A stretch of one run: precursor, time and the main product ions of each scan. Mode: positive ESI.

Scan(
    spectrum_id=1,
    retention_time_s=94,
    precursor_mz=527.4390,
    MZ=[527.4329, 327.2051, 134.0909, 133.1064, 59.0745, 59.0624],
    RelativeIntensity=[100, 12, 6, 7, 6, 30]
)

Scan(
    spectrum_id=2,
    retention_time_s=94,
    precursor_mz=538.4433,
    MZ=[521.4354, 521.4098, 521.3075, 521.2366, 503.4046, 485.3944, 467.4006, 467.3788, 467.3640, 415.2061, 407.3167, 393.3116, 393.2935, 375.2866, 371.2878, 371.2796, 357.2753, 353.2738, 347.3016, 283.0424, 279.2405, 279.2254, 277.2162, 249.1871, 207.1699, 155.1118, 121.1043],
    RelativeIntensity=[2, 21, 3, 3, 100, 15, 4, 6, 4, 3, 16, 4, 3, 5, 6, 4, 2, 5, 11, 9, 4, 3, 10, 2, 4, 3, 2]
)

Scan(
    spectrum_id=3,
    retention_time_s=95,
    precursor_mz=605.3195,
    MZ=[605.3208, 603.4033, 547.3624, 547.3300, 547.2712, 546.3539, 545.3184, 529.3490, 485.2852, 425.1433, 411.0624, 411.0410, 317.1785, 306.2484, 217.0186, 195.0343, 184.0723, 59.0635],
    RelativeIntensity=[100, 1, 11, 1, 1, 3, 1, 1, 2, 4, 1, 1, 1, 1, 3, 1, 1, 8]
)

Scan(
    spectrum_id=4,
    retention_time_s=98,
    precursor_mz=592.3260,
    MZ=[592.3314, 575.3511, 568.3397, 557.4702, 557.4504, 557.4241, 547.3665, 547.2659, 539.4525, 539.4285, 534.2962, 533.2715, 521.4349, 518.3392, 512.4359, 495.4036, 478.3214, 459.2596, 447.3558, 413.2047, 373.3016, 279.2322, 279.1234, 277.2171, 184.0741, 133.0692, 119.0876, 95.0887],
    RelativeIntensity=[100, 2, 2, 6, 30, 3, 4, 19, 5, 5, 2, 19, 2, 5, 4, 8, 5, 3, 2, 3, 2, 13, 4, 13, 2, 3, 7, 3]
)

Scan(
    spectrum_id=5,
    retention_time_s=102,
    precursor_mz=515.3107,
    MZ=[515.3132, 513.6769, 496.3637, 496.3354, 485.7800, 485.7700, 478.3274, 478.2622, 476.7722, 475.2234, 455.1707, 444.3985, 431.2011, 431.1868, 419.2453, 419.1818, 330.2136, 329.2187, 328.2035, 313.2709, 240.1048, 239.2385, 184.0752, 163.0157, 136.9316, 133.0878, 104.1067, 100.1154],
    RelativeIntensity=[100, 1, 1, 2, 4, 2, 13, 4, 3, 1, 1, 1, 2, 2, 2, 2, 2, 1, 1, 5, 1, 1, 1, 1, 1, 1, 8, 1]
)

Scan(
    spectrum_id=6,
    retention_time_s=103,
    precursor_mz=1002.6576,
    MZ=[1002.6590, 991.7173, 991.6785, 991.6364, 754.9933, 536.2855, 534.3140, 534.2878, 518.3238, 496.3379, 478.3281, 104.1060],
    RelativeIntensity=[100, 4, 11, 2, 1, 1, 1, 6, 8, 18, 4, 2]
)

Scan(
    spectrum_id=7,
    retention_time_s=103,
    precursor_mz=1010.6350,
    MZ=[1010.6482, 1002.6546, 926.5149, 811.5046, 811.4805, 762.9998, 661.3926, 544.3442, 534.2970, 518.3224, 515.3108, 497.3338, 496.3436, 459.2613, 459.2325, 104.1079, 89.0617],
    RelativeIntensity=[100, 1, 1, 2, 2, 2, 1, 1, 5, 17, 1, 2, 4, 2, 1, 1, 1]
)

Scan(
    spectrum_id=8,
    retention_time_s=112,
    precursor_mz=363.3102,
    MZ=[346.2900, 328.2675, 327.2369, 309.2382, 303.2237, 303.0205, 299.1891, 286.2159, 242.9961, 198.9848, 198.9649, 195.1223, 187.0077, 177.1060, 133.0854, 98.9753, 89.0620, 85.1087, 75.0266, 59.0626],
    RelativeIntensity=[10, 8, 16, 10, 21, 27, 6, 3, 20, 11, 6, 100, 5, 5, 11, 3, 32, 4, 3, 18]
)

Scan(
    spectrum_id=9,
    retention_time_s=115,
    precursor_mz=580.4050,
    MZ=[580.4078, 522.3549, 504.3420, 184.0744, 104.1081],
    RelativeIntensity=[17, 100, 7, 12, 2]
)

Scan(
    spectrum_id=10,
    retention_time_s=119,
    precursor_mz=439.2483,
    MZ=[439.2480, 379.2148, 337.2055, 319.1952, 263.1247, 239.1509],
    RelativeIntensity=[27, 13, 14, 100, 3, 2]
)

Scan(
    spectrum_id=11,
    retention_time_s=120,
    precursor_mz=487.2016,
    MZ=[487.1985, 470.3824, 353.1337, 219.0535, 217.1881, 195.0340, 124.9960],
    RelativeIntensity=[100, 1, 12, 9, 1, 3, 1]
)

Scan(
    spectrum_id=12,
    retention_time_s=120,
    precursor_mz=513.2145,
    MZ=[513.2156, 496.3927, 495.3610, 478.4007, 460.5325, 457.1517, 393.1558, 328.2030, 232.9883, 195.0344, 186.0816, 185.0772, 184.0724, 104.1106],
    RelativeIntensity=[70, 6, 10, 4, 2, 100, 9, 2, 5, 10, 6, 5, 8, 2]
)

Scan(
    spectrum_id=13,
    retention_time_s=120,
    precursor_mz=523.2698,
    MZ=[523.2687, 521.6904, 505.3487, 359.1932, 340.2910, 258.1053, 185.0766, 184.0733, 125.0010, 105.1113, 104.1093, 86.0993, 59.0634],
    RelativeIntensity=[88, 4, 54, 5, 7, 5, 29, 100, 6, 6, 27, 6, 23]
)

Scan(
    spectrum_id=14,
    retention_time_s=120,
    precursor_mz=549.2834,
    MZ=[547.5870, 532.3022, 532.2769, 531.3646, 531.3424, 508.0386, 493.2171, 490.2395, 490.2256, 489.3141, 489.2439, 437.1909, 435.1721, 398.1977, 264.1271, 263.1338, 195.0368, 185.0795, 184.0736, 120.0925, 119.0861, 104.1092, 60.0921, 59.0630],
    RelativeIntensity=[6, 5, 99, 29, 8, 18, 6, 52, 8, 6, 10, 30, 24, 9, 6, 10, 13, 7, 38, 9, 18, 18, 5, 100]
)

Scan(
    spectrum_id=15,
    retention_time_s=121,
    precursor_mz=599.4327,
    MZ=[582.1656, 526.3089, 526.2861, 470.2212, 437.1926, 372.2139, 364.1814, 337.2050, 319.1960, 219.1734, 195.0350, 184.0756, 179.1042, 133.0859, 119.0812, 104.1073, 59.0665],
    RelativeIntensity=[14, 6, 30, 13, 4, 4, 8, 19, 100, 8, 12, 5, 10, 3, 3, 6, 6]
)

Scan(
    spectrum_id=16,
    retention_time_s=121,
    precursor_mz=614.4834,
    MZ=[614.4797, 597.4507, 415.2529, 371.2262, 327.2027, 309.1904, 265.1618, 221.1382, 177.1127, 133.0867, 89.0619],
    RelativeIntensity=[100, 6, 46, 2, 1, 1, 1, 2, 6, 12, 6]
)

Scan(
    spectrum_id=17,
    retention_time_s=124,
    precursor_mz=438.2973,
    MZ=[438.2951, 421.3528, 421.2631, 421.2052, 420.2864, 403.3243, 378.2316, 337.1837, 319.1907, 284.2990, 266.2845, 256.9604, 239.1489, 195.0372, 177.1145, 151.0990, 149.0222, 133.0876, 89.0605],
    RelativeIntensity=[92, 48, 4, 2, 9, 3, 3, 4, 7, 17, 35, 2, 100, 6, 7, 2, 4, 22, 14]
)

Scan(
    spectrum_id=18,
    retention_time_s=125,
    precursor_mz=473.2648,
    MZ=[473.2635, 471.7578, 399.0883, 327.2898, 279.0890, 195.0357, 146.9811, 119.0893, 116.9694, 59.0635],
    RelativeIntensity=[100, 1, 1, 1, 2, 2, 1, 1, 1, 20]
)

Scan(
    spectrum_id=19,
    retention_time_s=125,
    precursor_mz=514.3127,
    MZ=[514.3165, 497.4174, 496.3690, 479.4137, 479.3985, 461.4004, 458.1546, 454.1762, 451.4129, 443.3905, 433.3994, 415.2217, 415.2015, 414.2550, 327.2893, 281.2520, 281.1396, 189.1498, 187.0790, 186.0719, 184.0698, 171.1399, 135.0774, 133.0876, 119.0875, 104.1096, 100.1136, 83.0858],
    RelativeIntensity=[100, 5, 3, 6, 2, 9, 11, 2, 3, 3, 2, 6, 7, 2, 2, 2, 2, 3, 3, 3, 8, 2, 3, 2, 7, 4, 15, 3]
)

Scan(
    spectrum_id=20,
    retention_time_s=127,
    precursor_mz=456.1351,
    MZ=[456.1343, 443.1180, 433.1190, 415.1079, 399.0768, 369.0655, 359.0384, 349.2261, 344.9420, 340.7108, 340.2088, 299.0242, 253.0650],
    RelativeIntensity=[100, 21, 24, 34, 87, 9, 3, 4, 2, 3, 4, 11, 2]
)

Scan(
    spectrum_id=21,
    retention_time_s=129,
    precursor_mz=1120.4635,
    MZ=[1120.4661, 768.2916, 767.2873, 632.3771, 631.3853, 590.3272, 589.3261, 59.0633],
    RelativeIntensity=[5, 28, 15, 7, 7, 97, 100, 2]
)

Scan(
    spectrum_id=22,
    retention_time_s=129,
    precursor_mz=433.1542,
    MZ=[433.1538, 416.2151, 377.0906, 335.1784, 326.7133, 321.0292, 318.1994, 281.1401, 279.1151, 271.2060, 244.9975, 243.1737, 241.0657, 223.0521, 215.1422, 213.1629, 205.0426, 193.0415, 175.0147, 159.0800, 147.1166, 147.0204, 135.0813, 120.0904, 119.0867, 57.0740],
    RelativeIntensity=[100, 7, 44, 15, 1, 19, 1, 1, 10, 6, 5, 2, 2, 9, 6, 1, 2, 1, 1, 2, 5, 3, 1, 1, 2, 2]
)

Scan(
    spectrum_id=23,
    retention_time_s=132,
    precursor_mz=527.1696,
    MZ=[527.1713, 510.4189, 510.1906, 471.1064, 454.1381, 454.1187, 453.1165, 398.0599, 328.2061, 327.1982, 309.1856, 224.0525, 223.0526, 177.1132, 134.0901, 133.0845, 89.0626],
    RelativeIntensity=[100, 8, 37, 8, 2, 5, 4, 1, 12, 12, 1, 2, 3, 2, 1, 3, 4]
)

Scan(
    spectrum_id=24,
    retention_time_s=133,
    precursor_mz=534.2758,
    MZ=[534.2751, 489.2133, 433.1532, 377.0910, 321.0285, 244.9977],
    RelativeIntensity=[49, 5, 100, 18, 7, 5]
)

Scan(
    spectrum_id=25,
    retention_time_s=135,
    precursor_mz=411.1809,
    MZ=[411.1809, 394.2312, 394.2116, 351.1942, 310.1688, 296.1837, 217.0174, 213.0932, 195.0351, 150.0270, 149.0236, 133.0651],
    RelativeIntensity=[34, 5, 3, 5, 11, 3, 100, 2, 8, 4, 9, 22]
)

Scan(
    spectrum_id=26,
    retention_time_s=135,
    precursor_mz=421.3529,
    MZ=[404.2426, 404.1439, 379.2292, 362.2291, 361.3111, 361.2329, 361.1782, 361.1555, 341.2600, 326.0501, 323.9953, 279.2121, 273.0946, 240.9845, 239.1485, 214.9493, 195.1222, 186.0874, 185.0786, 177.1127, 164.9223, 158.0138, 140.0093, 139.0023, 133.0923, 129.0203, 92.0596, 89.0608],
    RelativeIntensity=[16, 7, 30, 9, 4, 11, 7, 9, 15, 12, 8, 14, 10, 5, 100, 5, 5, 14, 20, 7, 6, 4, 6, 14, 4, 10, 4, 13]
)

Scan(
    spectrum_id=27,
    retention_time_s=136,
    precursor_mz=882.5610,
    MZ=[533.2771, 532.2761, 531.2744, 394.3517, 377.3261, 195.1225],
    RelativeIntensity=[5, 5, 3, 100, 61, 38]
)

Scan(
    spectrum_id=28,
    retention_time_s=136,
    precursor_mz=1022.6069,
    MZ=[1022.6082, 534.2720, 531.2811, 492.3438, 433.1560],
    RelativeIntensity=[15, 10, 2, 100, 5]
)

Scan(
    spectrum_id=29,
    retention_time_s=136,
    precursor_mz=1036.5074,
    MZ=[1036.5028, 548.2993, 547.2657, 531.2735, 411.1792, 397.1995, 307.1179, 119.0861],
    RelativeIntensity=[31, 39, 3, 100, 3, 6, 2, 3]
)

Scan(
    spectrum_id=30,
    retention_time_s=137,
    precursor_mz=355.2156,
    MZ=[355.2197, 331.2108, 313.2064, 295.1954],
    RelativeIntensity=[8, 3, 25, 100]
)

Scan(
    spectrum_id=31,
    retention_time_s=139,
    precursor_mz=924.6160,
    MZ=[865.6144, 864.5997, 548.3056, 531.2775, 411.0382, 394.3527, 377.3268, 217.0178, 195.1221, 177.1104, 133.0846],
    RelativeIntensity=[5, 3, 3, 3, 2, 100, 69, 3, 30, 2, 3]
)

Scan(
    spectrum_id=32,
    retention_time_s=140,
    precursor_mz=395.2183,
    MZ=[378.3288, 378.2683, 377.3367, 377.3244, 372.2055, 354.1953, 341.2422, 331.1806, 323.2218, 313.1681, 213.0454, 201.0443, 199.0265, 196.1261, 195.1246, 187.0260, 185.0151, 178.1186, 177.1152, 173.0098, 170.9970, 158.9959, 156.9802, 151.1001, 134.0904, 133.0868, 90.0632, 89.0618],
    RelativeIntensity=[95, 3, 4, 3, 5, 25, 5, 10, 11, 80, 3, 7, 3, 66, 100, 5, 7, 4, 5, 8, 13, 7, 12, 4, 7, 24, 5, 19]
)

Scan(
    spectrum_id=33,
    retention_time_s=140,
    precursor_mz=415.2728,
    MZ=[373.2204, 355.2163, 313.2055, 295.1955, 119.0872],
    RelativeIntensity=[2, 22, 20, 100, 12]
)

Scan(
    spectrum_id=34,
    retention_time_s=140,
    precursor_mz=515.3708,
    MZ=[515.3710, 498.4149, 498.3803, 462.3947, 455.2656, 455.1759, 411.1704, 395.2583, 395.2424, 383.2475, 341.2370, 323.2220, 291.1915, 273.1835, 265.1797, 259.0614, 247.1680, 245.1533, 217.0213, 195.0371, 119.0855, 59.0686, 59.0617],
    RelativeIntensity=[100, 2, 2, 4, 6, 2, 2, 3, 7, 2, 5, 20, 6, 26, 24, 1, 16, 1, 3, 1, 1, 1, 2]
)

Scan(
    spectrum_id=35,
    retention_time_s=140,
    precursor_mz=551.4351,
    MZ=[551.4390, 534.2939, 533.4614, 509.2489, 491.2303, 491.1867, 491.1400, 471.3769, 414.2026, 400.2135, 357.2977, 356.2884, 313.2079, 310.1322, 309.1353, 298.1391, 295.1956, 280.1222, 279.1263, 265.1390, 238.1701, 237.1628, 135.0837, 133.0672, 120.0896, 119.0870, 59.0636],
    RelativeIntensity=[89, 84, 6, 3, 6, 2, 4, 3, 3, 8, 4, 2, 21, 3, 10, 2, 100, 5, 4, 6, 9, 5, 2, 7, 7, 21, 8]
)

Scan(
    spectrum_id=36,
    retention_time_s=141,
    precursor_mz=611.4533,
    MZ=[611.4518, 594.4819, 594.3988, 576.4670, 569.4511, 558.4766, 558.4469, 551.4349, 491.2293, 491.1351, 404.3687, 403.3626, 373.2181, 355.2212, 313.2067, 295.1951, 280.2327, 279.2338],
    RelativeIntensity=[22, 24, 3, 19, 10, 5, 5, 82, 3, 4, 5, 4, 3, 13, 30, 100, 6, 4]
)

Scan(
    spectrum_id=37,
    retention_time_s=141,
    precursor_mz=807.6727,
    MZ=[807.6637, 747.4499, 687.3437, 670.3612, 649.3990, 613.4338, 569.4531, 551.4625, 551.4359, 551.3884, 508.2287, 491.2285, 490.2279, 489.2087, 431.1076, 313.2057, 295.1934],
    RelativeIntensity=[100, 23, 15, 10, 18, 16, 19, 8, 88, 12, 9, 16, 14, 3, 8, 41, 85]
)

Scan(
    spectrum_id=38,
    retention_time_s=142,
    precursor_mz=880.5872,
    MZ=[880.5847, 820.5380, 548.2996, 531.2729, 524.3709, 411.1816, 397.2087, 350.3289, 333.2982, 263.1277, 151.0985, 119.0867],
    RelativeIntensity=[18, 2, 44, 100, 2, 5, 6, 12, 6, 4, 5, 6]
)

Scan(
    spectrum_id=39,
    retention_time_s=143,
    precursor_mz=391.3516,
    MZ=[391.3545, 374.3061, 374.2390, 374.1770, 373.3066, 373.0634, 356.2843, 356.2400, 356.2047, 330.9599, 330.9342, 328.2648, 295.1755, 286.2193, 283.1495, 279.1615, 271.1223, 256.2225, 197.0417, 196.0415, 195.0357, 177.0960, 167.0361, 149.0239, 117.0760, 116.9681, 109.1079, 59.0634],
    RelativeIntensity=[100, 7, 3, 4, 4, 6, 4, 4, 10, 3, 3, 20, 3, 12, 3, 5, 3, 3, 6, 4, 10, 3, 8, 56, 4, 6, 4, 61]
)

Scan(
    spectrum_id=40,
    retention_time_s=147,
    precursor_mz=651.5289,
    MZ=[651.5242, 649.3125, 634.3209, 615.4274, 606.1880, 593.4741, 591.2819, 569.2368, 562.3257, 547.3516, 534.2825, 525.3751, 506.2720, 500.3307, 421.3596, 403.3528, 335.1577, 237.0837, 195.0368, 185.0766, 184.0734, 133.0877, 124.9973, 116.9727, 59.0650],
    RelativeIntensity=[100, 2, 2, 7, 6, 2, 2, 5, 2, 5, 3, 7, 1, 2, 3, 2, 2, 3, 13, 15, 40, 3, 2, 2, 10]
)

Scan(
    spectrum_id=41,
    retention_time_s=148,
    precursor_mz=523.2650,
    MZ=[523.2708, 505.4292, 505.3499, 487.4196, 479.2017, 469.3984, 463.2468, 463.2194, 419.2350, 403.2152, 393.2992, 331.1435, 331.1279, 321.2062, 279.2395, 251.1380, 235.1496, 196.0302, 185.0737, 184.0734, 129.0562, 104.1049, 59.0631],
    RelativeIntensity=[100, 11, 4, 2, 1, 2, 1, 4, 8, 26, 1, 3, 1, 2, 2, 1, 3, 1, 1, 5, 1, 1, 16]
)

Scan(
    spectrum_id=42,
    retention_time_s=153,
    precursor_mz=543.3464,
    MZ=[543.3436, 526.3682, 513.8044, 508.4396, 506.3573, 504.8047, 490.4465, 490.4198, 483.1897, 477.2361, 459.2401, 459.2165, 403.2035, 341.3061, 330.2165, 330.2051, 329.2216, 329.2050, 328.1966, 327.1985, 323.2192, 321.2277, 316.9535, 278.9288, 240.0963, 162.9431, 104.1076, 59.0637],
    RelativeIntensity=[100, 3, 6, 3, 10, 2, 1, 1, 4, 2, 1, 1, 1, 3, 1, 3, 1, 2, 3, 1, 2, 2, 1, 1, 1, 1, 6, 1]
)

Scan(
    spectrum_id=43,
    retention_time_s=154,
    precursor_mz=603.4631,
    MZ=[603.4669, 339.2216, 321.2093],
    RelativeIntensity=[70, 16, 100]
)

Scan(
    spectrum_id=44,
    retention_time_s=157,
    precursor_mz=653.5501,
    MZ=[653.5440, 651.4681, 637.3025, 636.4191, 636.2954, 618.5062, 595.4974, 593.4901, 593.4660, 581.2424, 580.2224, 579.2280, 576.4545, 556.4330, 525.1765, 524.1628, 469.1115, 459.3433, 459.2412, 459.2110, 437.1965, 393.0811, 371.2264, 337.0265, 322.2162, 59.0633],
    RelativeIntensity=[100, 1, 40, 1, 6, 1, 3, 1, 2, 27, 2, 1, 1, 2, 7, 1, 1, 2, 1, 1, 1, 2, 5, 2, 1, 9]
)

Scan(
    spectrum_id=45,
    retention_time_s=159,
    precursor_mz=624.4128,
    MZ=[624.4094, 607.4760, 589.4698, 582.3335, 571.4811, 571.4591, 564.3542, 564.1782, 562.3113, 561.4863, 506.3033, 504.2354, 447.2210, 295.0929, 273.1877, 259.0110, 221.0797, 184.0830, 97.1024, 59.0636, 55.0625],
    RelativeIntensity=[100, 24, 24, 9, 6, 9, 6, 9, 56, 3, 16, 14, 5, 7, 2, 10, 2, 17, 4, 33, 2]
)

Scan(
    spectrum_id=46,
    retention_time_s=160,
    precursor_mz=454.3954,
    MZ=[454.3961, 437.3768, 437.2703, 436.3670, 419.3547, 419.3398, 391.3530, 293.2302, 281.2580, 241.1551, 240.1526, 239.1462, 195.1171, 187.1451, 178.1151, 177.1218, 159.0976, 149.0210, 135.0911, 134.0876, 133.0853, 101.0583, 90.0691, 89.0616, 87.0448],
    RelativeIntensity=[100, 41, 11, 2, 8, 2, 2, 3, 3, 29, 32, 20, 3, 1, 5, 3, 2, 4, 1, 8, 10, 3, 1, 15, 1]
)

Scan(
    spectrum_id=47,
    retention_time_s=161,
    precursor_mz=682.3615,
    MZ=[682.3613, 680.1693, 637.3026, 581.2415, 525.1791, 469.1133, 393.0815, 337.0259],
    RelativeIntensity=[100, 1, 24, 13, 3, 1, 1, 1]
)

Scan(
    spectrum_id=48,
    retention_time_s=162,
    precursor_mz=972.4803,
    MZ=[972.4796, 654.3295, 638.3085, 637.3035, 581.2417, 525.1770],
    RelativeIntensity=[16, 24, 4, 100, 16, 2]
)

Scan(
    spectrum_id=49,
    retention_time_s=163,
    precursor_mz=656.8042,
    MZ=[656.8113, 654.3295, 640.3115, 639.3099, 638.3063, 637.3011, 584.2482, 583.2477, 582.2418, 581.2413, 527.1842, 526.1797, 525.1763],
    RelativeIntensity=[5, 3, 10, 100, 3, 23, 3, 38, 10, 8, 10, 4, 3]
)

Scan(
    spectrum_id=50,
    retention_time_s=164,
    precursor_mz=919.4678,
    MZ=[919.4573, 655.3231, 654.3341, 638.3116, 638.2918, 637.3029, 582.2430, 581.2446, 548.3020, 532.2787, 531.2706, 525.1829, 397.2054, 393.0911, 263.1335, 119.0858],
    RelativeIntensity=[5, 2, 19, 8, 5, 100, 5, 15, 12, 5, 72, 3, 3, 2, 2, 5]
)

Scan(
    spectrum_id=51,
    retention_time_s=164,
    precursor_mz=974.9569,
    MZ=[974.9611, 966.4463, 660.2802, 659.2859, 657.3435, 656.3286, 655.3307, 654.3325, 641.3157, 640.3118, 639.3104, 638.3076, 637.3024, 583.2483, 582.2469, 581.2393, 525.1849],
    RelativeIntensity=[53, 2, 2, 74, 2, 4, 4, 15, 2, 9, 17, 19, 100, 5, 5, 15, 3]
)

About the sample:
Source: Homo sapiens
Treatment: aromatase inhibitor therapy
Method: positive mode
Material: serum
Time: 3 months
Clinical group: stopped therapy within 6 months due to arthralgia
Project: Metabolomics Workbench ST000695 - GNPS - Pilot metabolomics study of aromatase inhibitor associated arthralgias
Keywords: Metabolomics Workbench, ST000695, MS analysis
Repository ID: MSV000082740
